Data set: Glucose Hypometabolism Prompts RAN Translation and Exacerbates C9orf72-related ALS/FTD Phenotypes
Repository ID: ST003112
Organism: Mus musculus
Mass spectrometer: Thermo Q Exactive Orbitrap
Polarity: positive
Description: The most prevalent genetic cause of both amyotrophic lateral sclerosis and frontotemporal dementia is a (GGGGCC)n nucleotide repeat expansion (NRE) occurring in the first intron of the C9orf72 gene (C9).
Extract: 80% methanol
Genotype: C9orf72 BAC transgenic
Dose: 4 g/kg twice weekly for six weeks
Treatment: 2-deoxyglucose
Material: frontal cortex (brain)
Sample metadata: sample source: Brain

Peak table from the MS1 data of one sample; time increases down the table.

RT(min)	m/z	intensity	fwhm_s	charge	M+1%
2.91	280.138	4.6e4	8	-	-
2.91	196.107	4.1e4	9	-	-
2.91	142.159	3.6e4	27	-	-
2.93	245.185	4.5e5	5	1	10
2.93	111.091	4.4e5	8	1	8
2.93	244.263	3.3e5	21	1	15
2.93	169.133	2.6e5	9	-	-
2.93	244.190	2.4e5	7	-	-
2.93	165.102	1.8e5	8	-	-
2.93	133.085	1.7e5	7	-	-
2.93	89.059	1.7e5	7	-	-
2.93	200.200	1.6e5	16	1	13
2.93	287.232	1.3e5	7	-	-
2.93	241.165	1.2e5	11	-	-
2.93	142.086	1.2e5	19	-	-
2.93	120.080	1.2e5	11	-	-
2.93	226.179	1.1e5	8	-	-
2.93	220.205	1.0e5	17	-	-
2.93	112.075	9.9e4	15	-	-
2.93	308.257	9.7e4	27	-	-
2.93	189.052	9.7e4	5	-	-
2.93	252.158	9.3e4	7	-	-
2.93	288.216	8.9e4	8	-	-
2.93	144.101	8.4e4	64	-	-
2.93	197.128	8.3e4	35	-	-
2.93	404.190	7.9e4	5	-	-
2.93	174.112	7.7e4	7	-	-
2.93	578.336	7.7e4	7	-	-
2.93	402.284	7.5e4	9	-	-
2.93	159.082	7.2e4	4	-	-
2.93	396.248	6.7e4	5	-	-
2.93	181.133	6.3e4	12	-	-
2.93	209.128	5.9e4	8	-	-
2.93	167.154	5.4e4	15	-	-
2.93	201.123	5.3e4	8	-	-
2.93	402.202	4.5e4	7	-	-
2.93	212.129	4.2e4	5	-	-
2.93	300.216	4.1e4	11	-	-
2.93	226.216	4.0e4	65	-	-
2.93	310.200	3.8e4	9	-	-
